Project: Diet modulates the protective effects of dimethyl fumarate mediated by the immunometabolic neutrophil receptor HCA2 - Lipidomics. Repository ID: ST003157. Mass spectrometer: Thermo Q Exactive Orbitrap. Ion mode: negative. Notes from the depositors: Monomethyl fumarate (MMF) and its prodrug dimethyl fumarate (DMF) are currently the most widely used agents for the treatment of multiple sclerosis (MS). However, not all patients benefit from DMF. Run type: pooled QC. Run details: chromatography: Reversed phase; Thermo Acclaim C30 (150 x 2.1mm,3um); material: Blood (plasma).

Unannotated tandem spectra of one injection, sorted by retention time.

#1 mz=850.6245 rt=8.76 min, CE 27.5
255.2334 100
327.2331 91
112.9872 74
283.2433 54
480.3093 21
168.0440 14
229.1972 12
91.9776 10
790.5452 8
722.6165 6
224.0697 6
91.9713 6
327.2701 6
303.2326 4

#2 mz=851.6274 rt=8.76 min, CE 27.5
112.9872 100
255.2330 90
327.2332 85
328.2364 72
283.2429 49
256.2365 43
284.2471 26
91.9780 22
168.0445 17
480.3091 13
723.6184 10
490.9626 10
229.1979 10
829.5471 9
198.1070 8
150.1909 7

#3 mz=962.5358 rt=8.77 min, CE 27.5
112.9872 100
91.9756 16

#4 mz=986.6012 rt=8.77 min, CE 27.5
112.9871 100
908.7278 18
641.3359 18
883.3452 16
619.2631 15
304.8374 14
262.8172 13
96.8549 13
447.3009 13
120.8384 13
130.9066 11

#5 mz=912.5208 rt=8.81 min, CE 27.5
91.9754 100
112.9870 39
231.8738 25
494.1961 24
101.0850 20

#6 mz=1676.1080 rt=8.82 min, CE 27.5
303.2328 100
1010.4295 29
766.5338 27
717.3074 25
536.1181 24
255.2350 24
457.6778 23
335.5969 23
317.2279 22
331.1740 21
400.7295 21
258.0237 18
188.8303 18
136.8614 15
138.7806 15

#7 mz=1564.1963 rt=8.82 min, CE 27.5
722.6166 100
1467.3793 14
303.2309 9
468.6249 9
447.6820 7
273.4650 7
225.8893 7
174.7837 6
181.8293 5
167.5656 5
113.6863 5
138.8893 4

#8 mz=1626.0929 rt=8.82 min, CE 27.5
112.9868 100
534.4115 74
966.3748 73
644.7382 63
380.0969 57
250.2769 44
171.2262 44
209.2847 42
179.8328 41
158.0896 40
140.9399 37
155.2727 32

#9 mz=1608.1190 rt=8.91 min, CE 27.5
303.2332 100
255.2332 40
766.5400 37
259.2428 9
480.3087 8

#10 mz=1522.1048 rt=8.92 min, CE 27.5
288.2925 100
740.5475 40
241.2173 37
287.2874 7
152.9970 7

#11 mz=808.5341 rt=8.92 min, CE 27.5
288.2926 100
241.2176 39
740.5510 27
91.9772 10
288.2619 6
152.9972 6

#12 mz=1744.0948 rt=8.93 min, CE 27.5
915.3395 100
1098.9783 98
504.5358 91
790.3845 89
1001.7130 88
601.2043 84
249.1319 65
195.7083 55
169.3075 51
149.8004 50
161.0965 50
177.7889 50
123.5941 42

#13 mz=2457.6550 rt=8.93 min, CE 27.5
1410.5497 100
1792.0581 88
322.2631 61
303.2330 60
322.3633 57
196.6195 53
252.4847 52

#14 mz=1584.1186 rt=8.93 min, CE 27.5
303.2339 100
253.2178 68
281.2489 65
255.2334 44
532.7808 29
768.7307 28
961.0817 26
587.1768 26
471.4720 25
687.1850 25
401.6806 23
357.3576 22
425.7413 21
196.4100 20
194.2406 19
209.7908 17
190.7095 17
190.9709 15
129.2089 15

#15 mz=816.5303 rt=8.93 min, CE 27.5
303.2329 100
91.9773 51
255.2323 39
281.2487 16
91.9710 16
480.3112 9
259.2415 9
149.1970 7
123.0190 7
80.0799 7

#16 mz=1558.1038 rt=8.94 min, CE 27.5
303.2331 100
255.2329 80
253.2177 79
1004.8768 50
1085.8054 49
921.2939 47
389.1115 41
309.6960 39
322.3419 38
241.4807 35
211.2073 32
233.2234 31
166.5985 29
156.0223 28
128.1252 25
124.2342 24

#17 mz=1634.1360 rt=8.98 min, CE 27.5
303.2330 100
281.2481 26
255.2332 21
304.2365 20
766.5443 12
767.5461 12
793.5569 8
792.5544 7
1415.8928 6
984.8551 5
1527.0095 5
259.2424 5
282.2513 5
702.0286 4

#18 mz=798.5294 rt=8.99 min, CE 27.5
279.2330 100
281.2486 42
91.9725 14
91.9791 9

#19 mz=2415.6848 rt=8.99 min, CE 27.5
303.2333 100
766.5416 23
255.2336 23
1775.8080 19
1120.8145 19
447.3499 14
231.3773 12

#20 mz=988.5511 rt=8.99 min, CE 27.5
112.9870 100
91.9727 32
91.9789 19
210.8946 7
160.9570 7
78.8711 6

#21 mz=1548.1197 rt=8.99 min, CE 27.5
288.2924 100
740.5453 53
241.2179 30
1396.9835 18
368.0685 17
1542.6842 16
517.5551 15
131.2349 15
1091.1885 14
326.2849 14
152.8728 14
279.8170 13

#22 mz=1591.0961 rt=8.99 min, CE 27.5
288.2922 100
741.5483 81
740.5430 64
1020.3369 49
428.7493 40
323.1709 39
381.5233 37
411.0659 34
221.1927 31
178.9368 27
120.6742 19
139.9527 19

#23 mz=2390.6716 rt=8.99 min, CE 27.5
303.2333 100
1529.5444 39
1396.9088 36
255.2323 29
516.0372 29
240.3541 26
327.8549 26
191.7594 23
182.1272 20
196.5394 20

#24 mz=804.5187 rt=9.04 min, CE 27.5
280.2365 100
279.2331 97
281.2395 41
255.2333 36
256.2367 30
744.5462 11
257.2390 10
327.2330 7
283.2423 5
168.0444 4

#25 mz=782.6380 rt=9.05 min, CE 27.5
722.6185 100
91.9740 46
168.0442 37
78.9594 19
91.9794 18
315.3575 14
492.7391 12
493.2284 12
438.5182 12
495.3011 11
133.0040 10
113.0461 10

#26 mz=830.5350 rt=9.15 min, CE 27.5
280.2361 100
279.2328 99
281.2438 58
327.2338 49
282.2517 41
283.2424 30
91.9775 11
520.3069 9
168.0445 9
770.5642 8
91.9714 7
229.1974 6
279.2617 5
488.2816 4

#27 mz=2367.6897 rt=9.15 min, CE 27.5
279.2328 100
803.8376 29
742.5403 27
853.9087 26
281.2468 25
303.2336 24
326.4626 22
235.3198 21
269.0103 20
183.1693 17
163.8465 16

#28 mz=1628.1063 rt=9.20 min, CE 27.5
112.9872 100
279.2336 61
255.2341 17
742.5455 14
979.1320 10
1110.6837 10
630.5978 9
563.6354 8
240.9533 7
292.9211 6
263.7178 6
198.9115 6
213.0623 6
202.1872 6
185.5573 6
203.5521 5
136.1155 5

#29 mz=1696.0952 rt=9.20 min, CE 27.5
1687.4893 100
384.9063 85
555.2141 81
192.4676 66
167.4267 60
138.1544 51
140.4359 47

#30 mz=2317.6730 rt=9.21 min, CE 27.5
279.2332 100
742.5406 49
255.2336 30
743.5416 8
280.2358 6
480.3093 5

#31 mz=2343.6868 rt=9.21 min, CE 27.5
279.2330 100
742.5421 30
255.2331 21
281.2485 16
768.5505 14
280.2377 7
743.5435 6
279.2619 6
480.3095 6
769.5575 4

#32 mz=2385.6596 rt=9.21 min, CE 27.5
279.2336 100
742.5401 53
255.2329 35
1277.6006 35
1799.3561 30
1651.5699 29
1093.3434 25
764.1068 24
322.7593 20
208.9287 17
212.4843 17
176.0151 16
213.7894 16

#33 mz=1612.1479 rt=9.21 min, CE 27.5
279.2329 100
281.2498 40
768.5584 25
1323.0919 12
896.1250 11
1285.4084 11
303.2320 10
506.3222 9
678.6403 8
241.3860 7
243.2663 7
234.2819 6
212.9969 6
210.4809 6
114.6422 5
114.7951 5

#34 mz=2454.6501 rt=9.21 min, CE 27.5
742.5328 100
899.5715 80
661.6642 75
358.6053 65
215.9074 51
206.0458 48
216.5222 48

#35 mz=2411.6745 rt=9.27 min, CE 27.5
279.2333 100
582.5480 39
209.6549 34
335.8539 29
255.2351 27
210.7774 26
167.3565 22

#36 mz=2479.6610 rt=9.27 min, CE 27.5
279.2336 100
2306.1382 100
1041.3484 87
769.0124 75
369.8633 71
463.9893 67
259.5932 64
313.4922 61
181.8081 50
171.3160 45
200.6376 43

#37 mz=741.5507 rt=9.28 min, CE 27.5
288.2920 100
289.2949 90
91.9759 73
241.2180 46
242.2218 41
741.5510 33
171.0069 20
402.1364 20
357.8222 18
97.9745 17

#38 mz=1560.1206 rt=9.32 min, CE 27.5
279.2330 100
742.5393 39
255.2332 35
480.3125 6
279.2615 6
1067.5192 4

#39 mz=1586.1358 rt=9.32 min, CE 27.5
279.2331 100
768.5565 20
742.5438 19
281.2484 19
255.2336 14

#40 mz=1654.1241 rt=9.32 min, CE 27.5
279.2335 100
612.4148 48
840.7219 41
402.6251 39
354.9049 30
320.2656 30
232.0940 24
125.2623 24
153.1225 21
123.3186 20

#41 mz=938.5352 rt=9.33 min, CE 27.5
112.9871 100
91.9772 9

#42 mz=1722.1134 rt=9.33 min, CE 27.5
604.2765 100
233.6490 98
549.0990 97
283.4296 95
288.6985 90
355.8861 90
373.0302 89
147.8158 66
154.2901 62
149.2005 59
133.6683 52

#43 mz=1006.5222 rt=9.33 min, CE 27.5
112.9872 100
91.9777 39
91.9715 16
317.1480 7
95.8618 7
302.6724 6
91.0583 6
106.9064 5

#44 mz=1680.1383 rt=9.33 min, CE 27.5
1609.3889 100
433.7919 70
243.4986 68
242.0719 66
213.8634 57
252.6754 56
281.2476 54
178.0274 50
157.5001 49
156.4571 45
129.8415 45
131.8821 36

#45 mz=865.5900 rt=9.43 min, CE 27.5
112.9872 100
91.9760 35
327.2327 11
328.2386 7
401.3655 7
272.1852 7
198.1057 7
78.9155 6

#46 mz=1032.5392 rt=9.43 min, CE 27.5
112.9872 100
91.9726 18
603.0162 9
961.6567 8
346.3481 8
190.1422 7
589.2509 7
341.6769 7
78.0618 7
185.9691 7
145.0167 7

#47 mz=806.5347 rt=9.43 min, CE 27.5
303.2327 100
91.9771 57
327.2328 19
356.2489 14
281.2389 13
327.1316 13
166.0376 12
462.0370 12
103.9800 11
79.9082 10
87.9396 10

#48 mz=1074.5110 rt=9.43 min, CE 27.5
112.9870 100
91.9729 30
180.9748 14
91.9792 11
829.4817 9
408.8693 8
378.3948 8
456.5445 8
519.3552 7

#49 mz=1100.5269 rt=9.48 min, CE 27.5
91.9722 100
91.9787 87
112.9874 50
245.0498 39
653.7980 37
346.4214 35
136.9929 35
176.9554 33
470.4359 31
495.1771 30
349.0862 29

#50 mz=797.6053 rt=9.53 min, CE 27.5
288.2927 100
241.2178 36
737.5845 6
466.2952 4

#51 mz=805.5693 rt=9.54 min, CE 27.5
91.9769 100
288.2919 87
280.2360 62
279.2323 50
256.2390 37
281.2404 34
474.2370 32
449.4398 32
203.8211 31
549.5035 30
550.3860 30
577.7819 30
434.4172 29
547.7229 28
494.2870 27
674.6031 26
72.9579 25

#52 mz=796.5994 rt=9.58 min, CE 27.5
287.2865 100
241.2179 32
736.5778 6

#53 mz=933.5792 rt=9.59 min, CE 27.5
112.9872 100
91.9725 18
91.9787 14
250.2657 6
154.0599 6
160.1232 5
101.0444 5

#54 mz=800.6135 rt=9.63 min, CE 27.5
289.2962 100
288.2926 87
290.2993 64
241.2176 31
242.2199 27
91.9783 25
91.9718 21
291.3017 17
740.5939 14
243.2232 12
154.8129 7
590.2433 7
414.2259 6
585.3853 6
242.1990 5
119.9938 5
168.0440 5

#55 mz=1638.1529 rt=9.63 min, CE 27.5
885.5510 100
283.2641 24
303.2333 24
241.0123 21
419.2564 18
581.3071 15
152.9969 4

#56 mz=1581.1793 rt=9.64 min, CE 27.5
288.2928 100
305.2499 79
737.5843 55
768.5590 36
255.2342 31
241.2189 29
279.2342 13
1451.0748 12
228.4637 8
241.5448 8
140.9960 7
138.8626 6
163.8855 6
155.2542 6

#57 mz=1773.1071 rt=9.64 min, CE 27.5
885.5512 100
886.5543 58
283.2644 42
303.2333 35
419.2589 22
241.0126 22
581.3098 14
1486.9198 11
1312.1255 10
152.9970 9
284.2677 9
304.2346 8
223.0023 8
1579.3651 8
740.2713 7
791.5917 7
637.5880 6
599.3206 6
243.9736 4
192.6139 4

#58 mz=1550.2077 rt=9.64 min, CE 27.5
288.2928 100
737.5827 40
241.2177 30
466.2937 6
287.2869 4
663.4836 4

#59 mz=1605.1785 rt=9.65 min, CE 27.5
288.2925 100
329.2486 86
792.5571 48
737.5831 45
255.2333 45
241.2182 31
480.3087 25
1039.5280 20
1039.2728 18
285.2580 17
554.5901 16
612.9362 15
556.9940 15
303.7862 13
256.9041 13
188.2434 12
123.8980 8

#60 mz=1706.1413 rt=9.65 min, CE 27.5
885.5490 100
303.2327 22
283.2645 21
241.0124 19
419.2567 14
581.3114 11
1627.8522 8
1156.3911 8
847.8268 8
421.0360 7
473.6555 7
152.9960 7
438.8613 6
357.7441 5
200.5514 4

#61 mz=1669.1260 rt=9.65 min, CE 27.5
885.5502 100
303.2322 36
241.0125 27
283.2646 26
419.2576 15
581.3117 12
1302.4547 11
1615.8429 11
599.3224 9
590.2113 8
400.1193 8
209.7011 5
194.2469 5
146.6214 4

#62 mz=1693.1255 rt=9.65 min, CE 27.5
885.5519 100
886.5569 68
283.2647 41
241.0133 39
303.2345 37
419.2571 25
581.3105 20
1242.1121 20
860.2591 17
1487.5450 16
486.8658 15
490.4771 14
673.3055 14
437.5522 13
308.6777 13
259.9100 11
217.0464 10
120.0957 7

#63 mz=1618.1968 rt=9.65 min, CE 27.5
112.9869 100
943.4878 73
1400.1825 65
1374.5696 60
288.2925 58
583.8846 55
486.1803 48
542.8803 45
359.5359 43
233.9846 40
303.4189 39
157.2106 34
202.6468 33
146.4815 30
126.3017 27
135.4371 26
153.3580 25
126.5454 24
